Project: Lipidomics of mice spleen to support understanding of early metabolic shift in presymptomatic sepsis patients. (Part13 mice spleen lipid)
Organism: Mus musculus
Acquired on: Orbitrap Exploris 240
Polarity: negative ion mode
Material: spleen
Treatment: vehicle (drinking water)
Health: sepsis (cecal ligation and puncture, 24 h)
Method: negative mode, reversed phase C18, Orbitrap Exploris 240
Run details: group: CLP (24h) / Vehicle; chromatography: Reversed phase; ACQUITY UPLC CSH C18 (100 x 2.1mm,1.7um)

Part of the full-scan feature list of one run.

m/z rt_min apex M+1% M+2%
806.474 8.97 1.9e5 - -
491.359 8.97 1.9e5 - -
1446.032 8.98 3.0e5 90 46
922.578 8.98 1.8e5 - -
1013.088 9.00 4.6e5 90 -
421.226 9.00 2.1e5 - -
836.493 9.00 1.9e5 - -
494.245 9.00 1.6e5 - -
868.443 9.00 1.6e5 52 58
842.458 9.00 1.5e5 - -
1092.122 9.00 1.4e5 43 -
858.486 9.01 4.5e5 - -
820.479 9.01 2.8e5 48 15
982.428 9.01 2.6e5 - -
504.135 9.01 2.1e5 - -
512.166 9.01 2.0e5 - -
1050.416 9.01 1.5e5 56 -
867.436 9.02 1.6e5 - -
988.444 9.03 1.9e5 - -
946.578 9.05 2.2e5 - -
933.204 9.05 1.9e5 87 102
1021.199 9.06 1.3e6 87 83
788.580 9.06 1.2e6 55 14
945.182 9.06 1.0e6 71 46
943.184 9.06 9.3e5 88 -
202.079 9.06 9.1e5 - -
1006.123 9.06 8.1e5 85 66
970.203 9.06 7.9e5 85 77
889.197 9.06 5.3e5 81 67
977.171 9.06 4.0e5 76 62
863.162 9.06 3.3e5 - -
983.116 9.06 3.0e5 - -
998.090 9.06 3.0e5 63 39
864.163 9.06 3.0e5 83 38
981.116 9.06 2.8e5 - -
935.112 9.06 1.9e5 - -
746.116 9.06 1.6e5 - -
461.116 9.07 4.6e5 45 30
203.087 9.07 2.4e5 - -
595.099 9.07 1.5e5 - -
667.141 9.09 3.6e5 - -
668.142 9.09 2.7e5 65 32
984.115 9.09 2.0e5 - -
655.068 9.09 2.0e5 - -
656.069 9.09 1.4e5 63 -
982.117 9.10 2.8e5 - -
507.121 9.10 2.3e5 43 27
745.119 9.10 1.8e5 - -
1456.075 9.12 2.0e5 62 42
936.112 9.12 1.8e5 67 -
752.523 9.13 6.3e5 48 15
863.522 9.13 1.7e5 - -
930.505 9.13 1.4e5 - -
493.242 9.14 5.7e5 - -
801.126 9.14 4.6e5 75 68
1071.167 9.14 4.1e5 92 85
790.539 9.14 4.1e5 52 19
767.542 9.14 1.6e5 - -
953.122 9.15 1.2e6 95 78
768.531 9.15 7.7e5 - -
830.522 9.15 3.9e5 - -
977.508 9.15 3.2e5 - -
778.654 9.15 2.0e5 55 -
1043.177 9.15 1.6e5 93 -
927.491 9.15 1.4e5 - -
914.534 9.16 5.1e5 50 14
770.530 9.16 3.0e5 47 -
795.550 9.17 3.4e5 - -
207.976 9.17 2.8e5 - -
1482.091 9.17 2.1e5 104 45
817.519 9.17 2.0e5 - -
751.537 9.17 1.9e5 - -
908.517 9.18 1.2e6 48 17
769.535 9.18 3.3e5 - -
836.518 9.18 2.9e5 - -
766.539 9.18 2.8e5 - -
892.540 9.18 2.0e5 62 -
983.536 9.18 1.7e5 - -
904.606 9.18 1.5e5 53 -
831.525 9.19 1.8e5 - -
969.486 9.19 1.8e5 - -
1045.174 9.19 1.5e5 - -
750.535 9.20 8.1e5 - -
976.505 9.20 5.4e5 - -
249.978 9.20 3.6e5 - -
878.486 9.20 2.7e5 - -
1038.477 9.20 2.6e5 - -
954.228 9.20 2.4e5 55 -
239.949 9.20 2.4e5 - -
231.932 9.20 1.9e5 - -
239.903 9.20 1.7e5 - -
1044.492 9.21 2.0e5 - -
898.494 9.21 1.7e5 55 -
221.025 9.24 8.0e5 7 -
860.542 9.25 1.8e5 52 -
816.516 9.26 4.1e5 - -
814.596 9.27 6.4e5 49 16
921.151 9.27 1.8e5 77 70
210.950 9.28 9.6e5 - -
881.608 9.28 2.2e5 - -
252.997 9.28 1.7e5 - -
863.567 9.31 1.4e5 57 -
299.002 9.36 4.2e5 - -
215.868 9.36 3.3e5 - -
225.897 9.36 2.3e5 - -
229.874 9.36 2.2e5 - -
229.921 9.36 1.9e5 - -
204.974 9.36 1.5e5 - -
256.955 9.37 8.2e5 - -
341.049 9.40 2.9e5 13 -
1200.121 9.40 1.5e5 - -
877.215 9.42 2.6e5 76 -
956.523 9.43 1.5e5 - -
1199.121 9.43 1.5e5 - -
698.513 9.44 1.1e6 43 12
724.528 9.44 6.3e5 43 10
862.533 9.44 2.7e5 - -
888.537 9.44 2.0e5 - -
936.539 9.44 1.7e5 - -
1085.128 9.45 1.3e6 108 106
934.533 9.45 1.0e6 - -
807.585 9.45 6.4e5 - -
1070.508 9.45 1.9e5 62 -
879.214 9.45 1.9e5 - -
822.569 9.45 1.5e5 - -
1002.520 9.47 5.1e5 - -
796.547 9.47 3.0e5 32 -
924.509 9.47 1.7e5 69 -
992.493 9.47 1.4e5 63 -
1064.492 9.48 2.1e5 - -
1132.478 9.48 1.7e5 54 26
202.079 9.49 8.4e5 - -
856.537 9.49 3.2e5 53 -
203.087 9.49 2.8e5 - -
874.569 9.49 2.8e5 - -
804.674 9.49 1.6e5 - -
889.544 9.49 1.6e5 - -
808.587 9.49 1.4e5 - -
935.537 9.50 5.0e5 - -
1005.219 9.50 1.7e5 61 -
804.477 9.50 1.5e5 - -
863.536 9.50 1.4e5 77 32
1040.139 9.50 1.4e5 - -
990.166 9.51 8.9e5 85 70
794.547 9.51 6.4e5 - -
940.549 9.51 4.4e5 65 -
821.566 9.51 2.8e5 - -
1003.524 9.51 2.6e5 37 -
1032.123 9.51 2.3e5 70 -
918.555 9.51 1.8e5 - -
1063.489 9.51 1.7e5 - -
1004.218 9.51 1.7e5 - -
1010.122 9.52 3.1e5 - -
889.251 9.52 2.2e5 73 60
1030.115 9.52 2.0e5 89 -
1009.549 9.52 1.6e5 - -
1022.090 9.52 1.5e5 - -
996.187 9.52 1.5e5 - -
1012.194 9.52 1.4e5 - -
971.109 9.53 1.1e6 - -
889.197 9.53 5.6e5 90 85
746.117 9.53 1.4e5 - -
1024.199 9.54 9.6e5 39 -
933.214 9.54 5.0e5 83 76
924.149 9.54 3.7e5 - -
963.072 9.54 2.9e5 - -
1013.191 9.54 1.9e5 - -
745.116 9.54 1.8e5 - -
975.263 9.54 1.6e5 69 65
1006.124 9.55 1.2e6 96 75
863.163 9.55 4.4e5 88 75
964.072 9.55 2.8e5 54 42
1001.091 9.55 2.0e5 47 -
1011.195 9.55 1.9e5 - -
970.108 9.56 1.3e6 - -
655.068 9.56 1.8e5 - -
849.111 9.56 1.6e5 73 72
998.094 9.57 7.4e5 64 -
962.079 9.57 4.7e5 - -
960.078 9.57 3.0e5 84 -
925.148 9.57 2.0e5 46 -
1011.122 9.57 1.7e5 - -
992.072 9.57 1.5e5 - -
921.150 9.59 8.4e5 77 72
970.203 9.59 8.1e5 83 74
977.171 9.59 7.3e5 85 72
875.145 9.59 5.3e5 84 84
996.095 9.60 6.4e5 98 -
802.127 9.60 3.3e5 - -
1095.219 9.60 3.2e5 - -
750.543 9.61 8.4e5 51 14
760.528 9.61 2.8e5 45 -
1082.141 9.61 2.1e5 56 38
1048.014 9.61 1.8e5 - -
1017.202 9.61 1.7e5 88 -
1070.113 9.61 1.5e5 74 108
827.628 9.61 1.5e5 61 -
981.226 9.62 4.1e5 86 -
596.101 9.62 2.2e5 - -
1080.143 9.62 1.6e5 108 -
801.126 9.63 4.0e5 - -
595.100 9.63 3.5e5 - -
1096.220 9.63 2.8e5 108 65
1019.200 9.63 2.1e5 67 -
984.224 9.63 1.9e5 - -
774.544 9.65 5.9e5 52 -
597.099 9.65 1.5e5 37 -
983.225 9.66 3.1e5 - -
494.106 9.66 1.5e5 - -
671.398 9.70 5.0e5 32 -
492.109 9.70 1.6e5 - -
599.500 9.71 1.1e6 38 9
661.369 9.71 5.6e5 34 58
810.526 9.71 2.0e5 55 -
652.473 9.72 2.7e5 41 -
872.498 9.72 1.6e5 - -
673.396 9.73 1.5e5 44 -
877.214 9.74 3.0e5 74 -
681.427 9.74 2.4e5 - -
789.144 9.74 1.9e5 - -
1052.535 9.75 3.0e5 - -
1013.089 9.76 6.7e5 91 94
743.139 9.76 5.1e5 63 55
990.565 9.76 2.8e5 62 20
926.514 9.76 2.2e5 50 -
871.581 9.76 1.8e5 - -
858.526 9.77 7.4e5 60 -
984.549 9.77 6.0e5 53 19
461.116 9.77 5.7e5 38 23
593.122 9.77 4.5e5 - -
920.497 9.77 4.3e5 - -
844.563 9.77 3.7e5 51 -
297.047 9.77 3.3e5 17 19
594.123 9.77 2.8e5 62 -
507.121 9.77 2.5e5 33 29
988.484 9.77 2.4e5 57 -
346.018 9.77 2.4e5 - -
879.214 9.77 2.0e5 58 28
445.085 9.77 2.0e5 30 -
776.555 9.77 1.9e5 61 -
967.188 9.77 1.8e5 - -
1050.152 9.77 1.5e5 - -
790.145 9.77 1.5e5 - -
922.578 9.78 1.1e6 54 17
912.550 9.78 1.6e5 50 68
968.178 9.78 1.5e5 86 -
938.553 9.78 1.5e5 79 -
1053.539 9.79 1.8e5 - -
995.075 9.80 3.5e5 - -
921.500 9.80 2.4e5 30 -
996.076 9.81 3.8e5 - -
846.560 9.81 1.8e5 - -
906.555 9.81 1.8e5 - -
992.073 9.84 4.5e5 94 74
898.578 9.84 3.5e5 50 16
960.549 9.84 1.9e5 65 -
1041.122 9.85 2.6e5 72 39
963.119 9.87 1.1e6 84 78
982.044 9.87 4.5e5 85 101
1056.043 9.87 4.3e5 95 98
977.151 9.87 3.6e5 79 73
998.076 9.87 2.6e5 - -
1037.119 9.88 6.8e5 99 76
1051.011 9.88 2.1e5 57 -
1028.160 9.89 4.0e5 61 -
880.607 9.90 1.2e6 52 15
1071.167 9.90 8.2e5 97 102
1048.012 9.90 6.4e5 64 56
1046.014 9.90 4.6e5 84 -
690.508 9.90 2.6e5 42 16
988.045 9.90 2.0e5 61 47
816.555 9.90 1.9e5 63 -
1139.154 9.91 3.2e5 99 99
1088.161 9.91 2.0e5 100 90
1063.136 9.92 1.5e5 71 56
968.104 9.93 2.5e5 63 53
947.178 9.93 2.3e5 77 -
976.132 9.93 1.4e5 - -
219.845 9.98 6.9e5 - -
736.528 9.98 2.6e5 - -
502.138 9.98 2.0e5 - -
793.557 9.99 5.1e5 - -
207.837 10.01 3.4e5 - -
205.840 10.02 3.5e5 - -
261.892 10.03 2.0e5 - -
1082.118 10.04 2.2e5 100 -
257.819 10.04 1.9e5 - -
748.528 10.06 7.4e5 52 20
1097.199 10.07 3.9e5 91 88
1046.200 10.07 2.1e5 - -
1048.200 10.07 1.9e5 60 31
814.558 10.07 1.6e5 - -
1021.184 10.08 7.0e5 70 52
1019.182 10.08 5.1e5 98 -
1084.119 10.08 2.0e5 - -
746.137 10.08 1.5e5 - -
766.539 10.09 2.8e5 52 -
255.822 10.09 1.8e5 - -
945.183 10.10 1.5e5 - -
1024.184 10.11 2.2e5 - -
1047.202 10.11 1.8e5 - -
983.205 10.12 5.2e5 90 79
595.100 10.12 4.9e5 54 40
743.139 10.13 5.5e5 75 59
1053.168 10.14 3.3e5 87 70
1140.065 10.14 2.5e5 - -
555.384 10.14 2.1e5 46 -
772.594 10.14 1.7e5 53 -
803.105 10.15 9.0e5 74 -
724.528 10.15 3.2e5 47 -
806.104 10.15 2.9e5 55 -
1012.207 10.15 2.0e5 - -
1095.056 10.15 1.7e5 62 -
838.598 10.15 1.4e5 64 -
1003.170 10.17 4.6e5 71 -
1030.190 10.17 4.4e5 58 36
1092.058 10.17 3.3e5 92 79
1091.062 10.17 2.5e5 - -
817.157 10.17 2.4e5 80 68
1100.088 10.18 4.7e5 94 105
1036.117 10.18 3.9e5 103 92
1001.172 10.18 3.6e5 100 -
1138.064 10.18 3.4e5 85 -
820.562 10.18 2.8e5 - -
1136.065 10.18 2.4e5 99 -
1128.034 10.18 2.0e5 64 -
608.526 10.18 1.5e5 44 -
1007.165 10.19 1.2e6 82 77
898.578 10.19 8.3e5 49 14
1079.188 10.19 5.9e5 89 80
1072.094 10.19 4.8e5 102 -
1028.535 10.19 2.5e5 57 23
1090.059 10.19 2.1e5 - -
921.150 10.19 2.0e5 91 78
1011.205 10.19 1.8e5 - -
882.553 10.19 1.6e5 - -
805.104 10.20 5.1e5 - -
960.549 10.20 4.4e5 55 -
1127.168 10.20 3.5e5 81 76
1013.205 10.20 1.9e5 - -
821.566 10.21 1.6e5 - -
966.565 10.23 2.2e5 - -
784.511 10.24 1.6e5 44 -
856.606 10.25 7.7e5 50 -
935.111 10.26 1.8e5 - -
221.842 10.29 4.5e5 - -
1061.138 10.29 1.8e5 95 -
954.122 10.30 4.2e5 83 60
953.122 10.30 4.1e5 - -
1140.154 10.30 4.0e5 83 67
1088.159 10.30 2.5e5 94 107
1187.134 10.30 2.3e5 117 -
1139.154 10.31 3.4e5 - -
1198.029 10.31 3.4e5 83 70
1063.136 10.31 2.4e5 72 54
1196.031 10.31 2.3e5 94 -
1208.059 10.31 2.3e5 63 56
1206.061 10.31 1.8e5 88 -
774.544 10.34 2.0e5 - -
918.051 10.35 2.0e5 64 57
917.186 10.36 8.9e5 76 67
916.053 10.36 1.5e5 69 -
926.081 10.37 5.8e5 72 110
936.111 10.37 5.2e5 72 79
988.045 10.38 3.8e5 76 59
977.161 10.38 3.6e5 - -
310.931 10.38 1.7e5 - -
434.872 10.38 1.4e5 - -
903.152 10.40 5.1e5 86 70
998.087 10.40 4.2e5 56 45
1006.124 10.40 3.9e5 96 73
978.163 10.40 3.7e5 83 52
996.086 10.40 3.7e5 96 -
986.046 10.40 3.3e5 75 -
922.079 10.40 2.8e5 86 99
736.528 10.41 6.3e5 55 -
1102.117 10.41 1.9e5 - -
943.184 10.42 2.5e5 88 88
932.106 10.42 2.2e5 74 73
1144.082 10.43 3.3e5 75 -
1129.114 10.43 2.6e5 84 -
729.106 10.44 3.5e5 54 -
1142.083 10.44 3.4e5 - -
507.121 10.44 3.1e5 50 -
985.205 10.44 2.2e5 - -
727.107 10.45 6.8e5 - -
462.117 10.45 2.8e5 - -
1102.211 10.45 2.3e5 - -
1140.081 10.45 2.2e5 - -
912.204 10.45 2.0e5 - -
1164.201 10.45 1.9e5 - -
1014.198 10.45 1.7e5 - -
1112.152 10.45 1.7e5 - -
378.918 10.45 1.5e5 - -
957.464 10.45 1.4e5 - -
1085.127 10.46 9.9e5 109 104
895.154 10.46 4.5e5 - -
1079.172 10.46 2.8e5 - -
1069.143 10.46 2.7e5 97 -
970.194 10.46 2.5e5 86 76
